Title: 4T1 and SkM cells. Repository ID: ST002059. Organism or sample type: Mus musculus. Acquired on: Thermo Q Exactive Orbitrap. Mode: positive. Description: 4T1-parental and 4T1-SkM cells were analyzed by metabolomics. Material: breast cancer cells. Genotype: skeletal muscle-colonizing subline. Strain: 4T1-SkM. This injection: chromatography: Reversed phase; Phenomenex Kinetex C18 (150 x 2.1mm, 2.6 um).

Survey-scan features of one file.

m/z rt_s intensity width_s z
322.187 73 1.1e5 2 -
126.990 73 7.2e4 52 -
138.595 73 6.8e4 2 -
91.024 73 6.7e4 54 -
161.597 73 4.5e4 2 -
337.173 73 3.9e4 2 -
260.148 73 3.9e4 2 -
505.256 73 3.8e4 2 -
141.014 73 2.2e4 11 -
177.007 73 1.7e4 18 -
140.071 73 1.7e4 6 -
215.980 73 1.6e4 2 -
238.000 73 1.9e4 5 -
110.522 74 2.0e5 2 -
187.144 74 6.4e4 3 -
138.055 74 3.1e4 15 -
97.029 74 2.1e4 2 -
163.075 74 1.8e4 14 -
130.522 74 1.6e4 4 -
288.920 74 1.4e4 3 -
171.100 74 2.0e5 78 -
162.998 74 1.3e5 47 -
293.112 74 7.2e4 2 -
171.138 74 2.9e4 45 -
127.967 74 2.3e4 32 -
235.169 74 2.2e4 27 -
150.027 74 2.1e4 32 -
195.100 74 1.9e4 4 -
113.096 74 1.3e4 5 -
222.133 75 3.2e5 2 -
82.537 75 1.6e5 46 -
244.115 75 1.6e5 2 -
160.097 75 1.1e5 3 -
247.128 75 6.5e4 2 -
112.038 75 1.9e4 5 -
170.117 75 1.8e4 8 -
201.148 75 1.7e4 2 -
297.242 75 1.6e4 12 -
217.154 75 3.1e5 2 -
100.029 75 4.7e4 31 -
128.107 75 3.3e4 25 -
73.532 75 2.7e4 26 -
282.119 75 2.5e4 2 -
104.030 76 3.1e5 45 -
110.522 76 2.0e5 2 -
104.523 76 4.8e4 37 -
235.111 76 3.7e4 2 -
170.958 76 2.6e4 36 -
199.029 76 2.1e4 13 -
146.961 76 1.8e4 6 -
219.621 76 1.7e4 2 -
124.112 76 1.5e4 6 -
120.081 76 7.7e4 3 -
354.528 76 4.8e4 3 -
245.099 76 2.4e4 3 -
97.065 76 2.0e4 8 -
81.045 76 1.9e4 4 -
115.530 76 1.6e4 4 -
116.972 76 1.6e4 9 -
255.195 76 1.5e4 8 -
205.086 76 1.5e4 3 -
83.022 76 2.7e4 42 -
196.028 76 2.1e4 2 -
110.522 77 1.9e5 4 -
99.044 77 7.9e4 62 -
140.962 77 2.0e4 15 -
300.676 77 3.0e4 2 -
83.038 77 2.7e4 34 -
119.014 77 1.9e4 7 -
84.960 78 1.5e5 54 -
120.024 78 1.2e5 42 -
281.113 78 8.4e4 2 -
130.008 78 6.4e4 55 -
159.965 78 1.8e4 3 -
133.101 78 1.7e4 11 -
93.057 78 1.7e4 3 -
103.039 78 1.7e4 8 -
269.247 78 1.5e4 4 -
201.461 78 5.5e4 3 -
301.688 78 2.3e4 2 -
193.122 78 2.0e4 4 -
273.954 78 1.9e4 11 -
284.266 78 1.8e4 6 -
169.998 78 1.8e4 6 -
161.081 78 1.3e4 4 -
129.979 78 6.2e4 54 -
109.042 78 4.3e4 32 -
82.022 79 8.1e4 45 -
106.029 79 3.7e4 18 -
107.031 79 3.1e4 40 -
106.023 79 1.9e4 4 -
164.074 79 1.7e4 2 -
126.091 79 1.6e4 6 -
129.054 79 1.9e4 2 -
86.026 79 1.5e4 8 -
197.001 79 2.1e4 16 -
178.086 79 1.6e4 7 -
122.071 79 1.5e4 3 -
226.159 79 1.5e4 4 -
90.020 79 1.2e4 2 -
207.639 80 2.9e5 2 2
250.093 80 2.8e4 1 -
83.536 80 2.4e4 43 -
221.642 80 2.2e4 3 -
184.485 80 1.9e4 12 -
195.099 80 1.9e4 4 -
164.994 80 1.8e4 6 -
193.989 80 1.4e4 3 -
244.115 80 9.1e4 4 -
100.030 80 2.5e4 2 -
106.539 81 7.1e4 50 -
308.686 81 2.3e4 3 -
129.054 81 2.2e4 1 -
111.080 81 1.9e4 10 -
184.003 81 1.3e4 3 -
127.050 81 9.4e4 2 -
233.149 81 2.6e4 2 -
97.969 81 2.2e4 14 -
157.974 81 2.2e4 25 -
91.528 81 1.5e4 4 -
81.014 81 2.0e4 12 -
89.035 81 1.4e4 2 -
130.522 81 1.3e4 3 -
100.533 82 1.5e4 4 -
110.522 82 1.8e5 3 -
211.131 82 4.8e4 63 -
109.065 82 1.5e4 3 -
70.013 82 3.3e5 53 -
92.522 82 1.4e5 45 -
276.155 82 4.7e4 2 -
155.070 83 2.6e4 47 -
152.071 83 1.6e4 8 -
154.086 83 1.4e4 3 -
119.037 83 6.2e4 42 -
255.944 83 6.1e4 23 -
235.111 83 5.6e4 2 -
201.018 83 3.3e4 18 -
152.947 83 3.2e4 45 -
187.133 83 3.1e4 45 -
193.028 83 2.4e4 7 -
198.091 83 1.6e4 6 -
113.096 83 1.5e4 8 -
159.962 83 1.5e4 4 -
131.997 83 1.3e4 3 -
155.013 84 7.0e4 43 -
138.986 84 5.9e4 54 -
170.985 84 3.8e4 43 -
72.937 84 2.1e4 19 -
88.509 84 1.8e4 5 -
119.086 84 1.5e4 4 -
205.086 84 1.4e4 6 -
214.089 84 1.3e4 4 -
149.060 84 1.6e5 2 -
103.054 84 1.4e5 2 -
250.038 84 1.3e5 2 -
131.049 84 1.2e5 2 -
396.697 84 6.5e4 5 2
118.065 84 6.1e4 3 -
107.049 84 6.0e4 2 -
107.529 84 5.9e4 34 -
188.068 84 5.8e4 2 -
113.036 84 5.7e4 3 -
528.593 84 5.2e4 4 3
210.050 84 3.8e4 2 -
159.102 84 3.5e4 54 -
121.078 84 3.3e4 2 -
190.086 84 2.7e4 1 -
77.038 84 2.6e4 1 -
91.054 84 2.5e4 2 -
100.033 84 2.6e5 7 -
110.522 84 1.9e5 6 -
113.060 84 7.7e4 62 -
391.284 84 6.6e4 54 -
396.948 84 6.1e4 4 -
115.050 84 3.0e4 46 -
340.210 84 3.0e4 1 -
93.070 84 2.4e4 41 -
100.529 84 2.4e4 21 -
121.065 84 2.3e4 2 -
112.038 84 2.1e4 4 -
191.001 84 1.8e4 5 -
195.099 84 1.6e4 3 -
323.171 85 3.5e4 1 -
199.169 85 3.4e4 59 -
194.096 85 3.3e4 46 -
107.085 85 1.9e4 22 -
67.510 85 1.6e4 5 -
212.011 85 1.3e4 2 -
219.134 85 1.2e5 2 -
157.086 85 5.8e4 54 -
324.199 85 2.6e4 2 -
302.170 85 1.7e4 2 -
140.071 85 1.6e4 6 -
116.966 85 1.3e4 9 -
219.155 85 1.1e5 3 3
293.170 85 5.5e4 2 -
141.978 85 4.1e4 11 -
219.111 85 3.6e4 2 -
119.082 85 3.1e4 45 -
103.087 85 2.8e4 40 -
